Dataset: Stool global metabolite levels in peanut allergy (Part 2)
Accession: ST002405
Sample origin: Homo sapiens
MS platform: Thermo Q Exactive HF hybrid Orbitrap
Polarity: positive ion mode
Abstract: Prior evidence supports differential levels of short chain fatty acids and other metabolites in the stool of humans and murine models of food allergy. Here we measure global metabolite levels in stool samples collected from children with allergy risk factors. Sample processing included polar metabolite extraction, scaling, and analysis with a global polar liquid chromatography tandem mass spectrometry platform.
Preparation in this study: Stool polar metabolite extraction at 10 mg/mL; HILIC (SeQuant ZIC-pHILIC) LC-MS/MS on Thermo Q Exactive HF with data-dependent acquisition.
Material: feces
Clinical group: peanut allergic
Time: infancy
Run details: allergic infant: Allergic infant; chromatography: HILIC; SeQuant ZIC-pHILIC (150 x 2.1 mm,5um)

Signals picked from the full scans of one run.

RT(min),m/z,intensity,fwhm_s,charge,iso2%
10.39,256.0912,2.0e5,15,-,-
10.42,248.1317,6.2e5,17,1,-
10.42,144.9827,1.7e5,20,-,-
10.44,189.0876,1.0e6,14,1,-
10.44,148.0609,6.7e5,18,-,-
10.44,310.1121,5.5e5,15,1,-
10.44,238.0933,3.2e5,21,-,-
10.44,318.1312,2.8e5,29,-,-
10.44,205.0829,2.0e5,8,-,-
10.44,200.1129,1.8e5,16,-,-
10.44,214.0916,1.8e5,17,-,-
10.44,287.1002,1.5e5,10,-,-
10.47,238.0914,2.8e5,26,-,-
10.47,190.1084,1.6e5,11,-,-
10.47,165.0764,1.4e5,14,-,-
10.49,210.0980,3.4e5,18,-,-
10.49,272.1229,2.5e5,11,-,-
10.51,287.1241,8.3e5,13,1,-
10.51,310.1144,6.1e5,17,1,-
10.51,252.1073,5.7e5,10,-,-
10.51,200.1138,2.5e5,10,-,-
10.51,304.1489,2.1e5,21,-,-
10.51,287.0973,1.4e5,15,-,-
10.53,366.0620,1.5e5,19,-,-
10.55,231.0980,5.7e5,26,-,-
10.55,234.1347,3.6e5,23,-,-
10.55,202.1081,3.2e5,21,-,-
10.55,304.1519,2.6e5,17,-,-
10.55,261.1436,2.2e5,20,-,-
10.55,289.1409,2.0e5,18,-,-
10.55,90.0715,1.7e5,6,-,-
10.55,351.1569,1.7e5,20,-,-
10.55,90.0407,1.6e5,8,-,-
10.55,366.0661,1.6e5,9,-,-
10.55,233.0644,1.5e5,22,-,-
10.55,374.2379,1.5e5,28,-,-
10.57,229.1558,4.0e5,16,-,-
10.57,148.0973,3.3e5,8,-,-
10.57,206.1029,3.3e5,21,-,-
10.57,228.1070,2.6e5,28,-,-
10.57,259.1124,2.5e5,18,1,-
10.57,130.1597,2.1e5,16,-,-
10.57,261.1459,2.1e5,20,-,-
10.57,144.9827,2.1e5,18,-,-
10.57,303.2014,1.9e5,20,-,-
10.57,176.1286,1.6e5,14,-,-
10.57,216.0878,1.5e5,37,-,-
10.57,303.2045,1.5e5,21,-,-
10.60,228.1088,2.7e5,26,-,-
10.62,86.0608,2.9e5,14,-,-
10.62,163.0607,1.4e5,18,-,-
10.65,239.1396,7.5e5,13,1,-
10.65,187.0721,3.5e5,14,-,-
10.65,298.1020,3.3e5,15,-,-
10.65,333.2118,2.7e5,18,-,-
10.65,270.0961,2.1e5,16,-,-
10.65,195.0772,1.7e5,12,-,-
10.67,139.0184,4.9e5,47,-,-
10.67,298.1049,3.1e5,16,-,-
10.67,234.1328,2.5e5,30,-,-
10.67,259.1280,2.4e5,15,-,-
10.67,270.0986,2.1e5,13,-,-
10.67,148.0974,2.1e5,9,-,-
10.67,327.1318,1.8e5,16,-,-
10.67,256.1041,1.7e5,10,-,-
10.69,234.0982,4.1e5,20,-,-
10.69,150.0589,3.6e5,12,-,-
10.69,173.0927,3.4e5,15,-,-
10.69,409.1843,3.1e5,21,1,-
10.69,260.1730,2.6e5,14,-,-
10.69,187.1082,2.4e5,10,-,-
10.69,327.1284,1.8e5,18,-,-
10.69,228.0973,1.7e5,15,-,-
10.71,133.0613,7.1e5,11,-,-
10.71,213.0988,7.1e5,16,-,-
10.71,162.0766,7.0e5,20,-,-
10.71,395.1679,5.9e5,15,-,-
10.71,395.1648,5.1e5,18,-,-
10.71,174.0880,4.9e5,14,-,-
10.71,114.0919,4.3e5,38,-,-
10.71,246.1097,4.2e5,23,-,-
10.71,173.1290,3.3e5,16,-,-
10.71,409.1800,3.1e5,18,1,-
10.71,259.1300,2.9e5,12,-,-
10.71,273.1260,2.4e5,17,-,-
10.71,260.1707,2.3e5,17,-,-
10.71,254.0761,2.1e5,14,-,-
10.71,230.1145,2.1e5,17,-,-
10.71,333.2151,1.9e5,19,-,-
10.71,293.1721,1.8e5,34,-,-
10.71,320.1436,1.7e5,35,-,-
10.71,218.6245,1.6e5,12,-,-
10.71,173.5797,1.5e5,15,-,-
10.71,256.1016,1.5e5,15,-,-
10.71,192.0873,1.4e5,12,-,-
10.74,190.0714,7.8e5,16,-,-
10.74,240.0988,3.4e5,19,-,-
10.74,406.1301,2.9e5,16,-,-
10.74,234.0964,2.9e5,35,-,-
10.74,254.0783,2.6e5,14,-,-
10.74,274.1889,1.8e5,15,-,-
10.74,299.1336,1.8e5,19,-,-
10.74,209.6187,1.7e5,18,-,-
10.74,228.0989,1.7e5,15,-,-
10.78,220.0925,3.0e5,19,-,-
10.78,406.1345,2.1e5,14,-,-
10.78,320.1471,2.0e5,17,-,-
10.80,251.1313,5.8e5,17,1,-
10.80,220.0938,2.7e5,21,-,-
10.83,252.1089,5.1e5,18,-,-
10.83,120.0413,4.9e5,6,-,-
10.83,396.1596,4.1e5,17,-,-
10.83,246.1824,4.0e5,20,-,-
10.83,287.1418,3.5e5,16,-,-
10.83,232.1190,3.4e5,12,-,-
10.83,240.0970,3.1e5,19,-,-
10.83,175.0720,2.0e5,11,-,-
10.83,202.1080,1.6e5,16,-,-
10.83,189.1241,1.5e5,16,-,-
10.83,219.1351,1.5e5,20,-,-
10.83,273.1095,1.5e5,16,-,-
10.85,156.1119,4.3e5,5,-,-
10.85,360.2226,4.2e5,15,-,-
10.85,232.1179,3.7e5,17,-,-
10.85,246.1802,3.5e5,20,-,-
10.85,401.1789,2.6e5,16,-,-
10.85,283.0403,2.6e5,17,-,-
10.85,112.0874,2.3e5,28,-,-
10.85,283.0431,2.3e5,17,-,-
10.85,274.1858,2.0e5,18,-,-
10.85,408.1719,1.9e5,17,-,-
10.85,214.1179,1.6e5,16,-,-
10.88,288.1203,4.1e5,24,1,-
10.88,358.1626,3.7e5,18,1,-
10.88,360.2260,2.9e5,16,-,-
10.88,375.2256,2.7e5,12,-,-
10.88,162.5997,2.7e5,14,-,-
10.88,293.1691,2.6e5,17,-,-
10.88,150.0588,2.2e5,9,-,-
10.88,120.1133,1.8e5,12,-,-
10.88,312.1306,1.8e5,20,-,-
10.88,119.7540,1.8e5,11,-,-
10.88,204.6208,1.5e5,12,-,-
10.91,83.0611,7.9e5,117,-,-
10.91,408.2320,4.1e5,20,1,-
10.91,408.2364,4.0e5,20,1,-
10.91,213.0992,3.7e5,8,-,-
10.91,310.1744,3.2e5,16,-,-
10.91,266.1247,3.1e5,18,-,-
10.91,121.0631,2.9e5,12,-,-
10.91,401.1747,2.5e5,17,-,-
10.91,361.2061,2.2e5,18,-,-
10.91,346.1591,2.1e5,17,-,-
10.91,273.1067,2.0e5,20,-,-
10.91,166.0866,2.0e5,35,-,-
10.91,214.1194,2.0e5,18,-,-
10.91,107.0660,1.9e5,12,-,-
10.91,383.2019,1.8e5,24,-,-
10.93,458.1122,9.9e5,15,1,-
10.93,264.1088,9.0e5,28,-,-
10.93,237.1155,5.7e5,14,-,-
10.93,358.1590,5.4e5,15,1,29
10.93,118.0797,5.2e5,10,-,-
10.93,273.1819,4.8e5,15,-,-
10.93,273.1795,4.6e5,16,-,-
10.93,288.1177,4.2e5,20,-,-
10.93,218.1029,3.1e5,19,-,-
10.93,310.1774,3.0e5,14,-,-
10.93,242.6123,2.9e5,17,-,-
10.93,133.0692,2.9e5,6,-,-
10.93,192.0869,2.7e5,19,-,-
10.93,375.2220,2.5e5,16,-,-
10.93,84.0453,2.2e5,13,-,-
10.93,223.1090,1.9e5,13,-,-
10.93,95.0610,1.8e5,24,-,-
10.93,459.1151,1.8e5,18,-,-
10.93,158.1181,1.8e5,23,-,-
10.93,219.1332,1.6e5,12,-,-
10.93,432.1704,1.5e5,24,-,-
10.96,242.6102,4.1e5,19,-,-
10.96,164.0856,3.1e5,13,-,-
10.96,266.1222,2.8e5,18,-,-
10.96,361.2100,1.8e5,19,-,-
10.96,155.6147,1.6e5,16,-,-
10.96,113.1077,1.6e5,15,-,-
10.96,200.0667,1.5e5,12,-,-
10.96,325.1259,1.5e5,15,-,-
10.98,226.0717,7.8e5,13,1,-
10.98,233.1141,5.6e5,15,1,16
10.98,223.1070,2.0e5,12,-,-
10.98,169.0976,1.7e5,24,-,-
10.98,325.1225,1.6e5,22,-,-
11.01,294.1170,9.0e5,14,1,-
11.01,276.1929,7.6e5,16,1,-
11.01,156.1128,7.4e5,11,-,-
11.01,231.0980,5.5e5,20,-,-
11.01,120.0428,5.2e5,15,-,-
11.01,178.0592,4.5e5,16,-,-
11.01,277.1238,3.1e5,23,-,-
11.01,208.0825,3.0e5,10,-,-
